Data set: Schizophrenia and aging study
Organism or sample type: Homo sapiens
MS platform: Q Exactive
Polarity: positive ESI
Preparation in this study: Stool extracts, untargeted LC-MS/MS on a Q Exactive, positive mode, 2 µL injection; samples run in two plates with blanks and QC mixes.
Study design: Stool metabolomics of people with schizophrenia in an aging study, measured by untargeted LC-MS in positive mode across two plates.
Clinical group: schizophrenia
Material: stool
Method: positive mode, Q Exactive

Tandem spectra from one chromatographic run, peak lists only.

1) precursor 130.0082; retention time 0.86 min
71.930: 401
72.937: 1174
77.999: 1130
78.997: 597
84.044: 2141
84.081: 427
86.006: 612
87.004: 10000
88.004: 963
88.023: 535
88.953: 647
89.940: 600
96.009: 918
97.007: 1624
107.950: 748
113.964: 6152
120.024: 654
125.961: 585

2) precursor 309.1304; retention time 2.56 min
81.070: 1094
84.081: 900
91.097: 635
97.065: 705
99.044: 634
109.065: 869
115.912: 692
121.065: 782
121.101: 795
123.081: 1175
125.096: 822
137.060: 1183
155.803: 640
157.922: 654
209.117: 723
244.968: 667
254.870: 920
309.131: 10000

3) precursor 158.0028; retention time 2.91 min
55.935: 1991
72.081: 524
72.937: 657
78.997: 1747
88.968: 618
90.948: 830
90.977: 676
97.008: 4543
98.096: 446
106.992: 9219
107.951: 562
113.964: 3320
125.003: 10000
125.961: 497
128.951: 2969
131.975: 1536
135.946: 1436
146.962: 844

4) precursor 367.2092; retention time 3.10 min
83.049: 529
84.081: 442
90.977: 797
91.890: 448
95.049: 632
95.086: 403
99.044: 642
107.086: 549
111.081: 494
113.096: 582
123.080: 684
150.826: 398
167.107: 506
240.059: 501
349.162: 444
349.199: 1101
353.857: 404
367.209: 10000

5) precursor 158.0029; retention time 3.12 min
55.935: 1832
72.081: 473
72.937: 552
78.997: 1761
88.968: 433
90.948: 626
90.977: 853
97.008: 4062
98.096: 435
106.992: 8589
107.950: 491
113.964: 2374
125.003: 10000
128.951: 2361
131.974: 997
135.946: 1131
146.962: 791
158.003: 370

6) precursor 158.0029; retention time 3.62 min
55.935: 972
72.081: 555
72.937: 347
78.997: 1771
88.968: 268
90.948: 381
90.977: 2145
97.008: 3896
97.065: 333
106.992: 8589
107.951: 350
113.964: 1759
125.003: 10000
128.951: 2040
131.974: 1188
135.946: 830
146.962: 478
158.003: 355

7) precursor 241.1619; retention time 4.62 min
57.070: 668
69.070: 665
81.070: 794
90.977: 722
91.885: 664
95.086: 1462
106.951: 1509
107.086: 892
109.065: 582
121.101: 892
123.081: 1138
123.117: 1174
153.065: 606
159.969: 1445
166.879: 598
226.080: 1545
228.936: 591
241.162: 10000

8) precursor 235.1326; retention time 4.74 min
56.023: 518
57.070: 1254
60.058: 556
77.016: 547
80.948: 870
86.097: 1166
90.977: 1974
126.128: 1106
126.973: 722
152.947: 623
161.060: 635
169.218: 539
170.958: 798
172.978: 1383
179.070: 582
217.123: 655
235.133: 10000

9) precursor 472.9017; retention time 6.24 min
51.975: 361
64.978: 10000
80.948: 813
90.977: 1554
91.889: 837
138.844: 507
161.920: 434
189.187: 539
200.952: 6338
341.871: 471

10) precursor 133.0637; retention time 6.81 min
65.026: 609
72.081: 366
86.096: 369
88.004: 635
89.002: 10000
90.001: 1685
91.001: 499
92.037: 651
93.045: 693
97.010: 394
98.007: 4619
99.006: 663
100.014: 597
101.012: 488
117.960: 3228
118.968: 529
119.957: 612
133.064: 3059

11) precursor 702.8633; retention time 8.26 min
90.977: 5146
158.964: 5742
226.951: 10000
227.955: 307
294.939: 338
362.927: 964

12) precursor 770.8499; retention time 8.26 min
90.977: 4722
158.964: 5718
226.951: 10000
227.955: 349
362.926: 1290
430.914: 283

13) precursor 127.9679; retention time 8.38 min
77.001: 1168
82.065: 454
84.045: 621
84.960: 354
85.007: 1104
86.006: 10000
86.956: 264
87.055: 476
88.953: 307
95.012: 859
100.024: 517
104.952: 237
105.003: 315
111.968: 5293
112.967: 851
116.972: 381
118.035: 651
118.967: 322

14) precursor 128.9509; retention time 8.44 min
77.999: 1694
86.006: 682
87.004: 10000
88.953: 288
96.009: 774
111.968: 458
112.967: 254
113.964: 5967
